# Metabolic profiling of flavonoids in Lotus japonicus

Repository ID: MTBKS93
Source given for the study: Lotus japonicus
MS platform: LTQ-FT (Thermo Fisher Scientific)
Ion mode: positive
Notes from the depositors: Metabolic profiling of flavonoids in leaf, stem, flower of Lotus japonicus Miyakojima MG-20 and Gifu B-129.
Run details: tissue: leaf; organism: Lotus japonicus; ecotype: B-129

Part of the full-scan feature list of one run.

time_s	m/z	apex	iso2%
1430	1101.6546	1.6e4	-
1430	380.0320	6.0e4	-
1431	508.8367	6.0e4	-
1431	508.6934	4.6e4	-
1431	719.3568	4.2e4	-
1431	356.0842	3.1e4	-
1431	773.3241	3.1e4	-
1431	719.7579	2.8e4	-
1431	444.7294	2.5e4	-
1431	715.1672	2.1e4	-
1431	296.8211	1.7e4	-
1431	444.9807	1.6e4	-
1431	594.3099	1.6e4	-
1431	772.6410	6.1e4	-
1431	636.9954	4.5e4	-
1431	905.1895	1.6e4	-
1432	593.9759	8.7e4	-
1432	772.3211	6.7e4	-
1432	593.4637	4.2e4	-
1432	1185.2735	3.4e4	-
1432	249.2058	3.4e4	-
1432	898.9443	2.9e4	-
1432	260.1126	1.7e4	-
1432	764.1937	5.5e4	-
1432	899.1949	4.6e4	-
1432	724.5500	2.1e4	-
1433	731.7624	2.3e4	-
1433	763.7898	2.1e4	-
1433	731.5617	1.9e4	-
1433	279.1549	1.6e4	-
1433	811.9209	5.7e4	-
1433	761.6065	2.5e4	-
1434	355.8845	6.0e4	-
1434	355.9837	4.8e4	-
1434	355.7844	3.2e4	-
1434	355.8812	2.8e4	-
1434	636.4919	2.6e4	-
1434	719.5574	2.3e4	-
1434	509.1229	2.2e4	-
1434	356.1854	2.1e4	-
